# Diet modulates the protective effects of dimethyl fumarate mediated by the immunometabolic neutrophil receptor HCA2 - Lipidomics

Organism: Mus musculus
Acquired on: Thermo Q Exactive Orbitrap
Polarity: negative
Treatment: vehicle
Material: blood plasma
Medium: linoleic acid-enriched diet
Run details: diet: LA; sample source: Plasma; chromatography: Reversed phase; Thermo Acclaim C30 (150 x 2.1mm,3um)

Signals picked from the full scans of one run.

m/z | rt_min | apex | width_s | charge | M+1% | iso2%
868.567 | 5.26 | 5.5e4 | 10 | 1 | 45 | -
708.490 | 5.26 | 5.0e4 | 21 | - | - | -
632.476 | 5.26 | 4.8e4 | 7 | - | - | -
1169.684 | 5.26 | 4.6e4 | 7 | - | - | -
451.381 | 5.26 | 4.4e4 | 30 | - | - | -
576.432 | 5.26 | 4.4e4 | 8 | - | - | -
1317.735 | 5.26 | 4.3e4 | 7 | - | - | -
467.321 | 5.30 | 7.2e5 | 8 | 1 | 29 | 3
534.373 | 5.30 | 2.0e5 | 14 | 1 | 30 | -
566.365 | 5.30 | 1.4e5 | 14 | 1 | 38 | -
535.309 | 5.30 | 6.7e4 | 8 | - | - | -
620.458 | 5.30 | 6.1e4 | 10 | - | - | -
656.887 | 5.30 | 6.1e4 | 32 | - | - | -
871.478 | 5.30 | 5.0e4 | 10 | 1 | 55 | -
452.924 | 5.30 | 4.2e4 | 30 | - | - | -
676.503 | 5.32 | 1.1e6 | 10 | 1 | 32 | 8
722.508 | 5.32 | 5.3e5 | 10 | 1 | 47 | 11
479.321 | 5.32 | 3.9e5 | 10 | 1 | 34 | -
712.480 | 5.32 | 2.0e5 | 10 | 1 | 42 | 32
1506.821 | 5.32 | 1.4e5 | 10 | 1 | 93 | 31
790.495 | 5.32 | 1.1e5 | 10 | 1 | 46 | -
739.499 | 5.32 | 7.2e4 | 10 | - | - | -
610.411 | 5.32 | 6.1e4 | 14 | - | - | -
766.535 | 5.32 | 6.1e4 | 8 | - | - | -
472.348 | 5.32 | 5.1e4 | 10 | - | - | -
550.390 | 5.32 | 5.0e4 | 12 | 1 | 37 | -
858.484 | 5.32 | 5.0e4 | 8 | - | - | -
440.081 | 5.32 | 5.0e4 | 32 | - | - | -
602.361 | 5.32 | 4.7e4 | 11 | 1 | 36 | -
547.309 | 5.32 | 4.6e4 | 10 | - | - | -
492.348 | 5.37 | 1.8e5 | 10 | 1 | 26 | -
548.411 | 5.37 | 5.4e4 | 12 | 1 | 54 | -
608.432 | 5.37 | 4.7e4 | 15 | 1 | 37 | -
522.395 | 5.39 | 1.8e5 | 13 | 1 | 28 | -
582.416 | 5.39 | 1.7e5 | 11 | 1 | 33 | -
422.308 | 5.39 | 1.1e5 | 10 | 1 | 36 | -
707.501 | 5.39 | 9.8e4 | 12 | - | - | -
689.443 | 5.39 | 9.1e4 | 12 | 1 | 38 | -
1295.682 | 5.39 | 5.6e4 | 7 | 1 | 45 | 34
647.479 | 5.39 | 5.1e4 | 14 | 1 | 46 | -
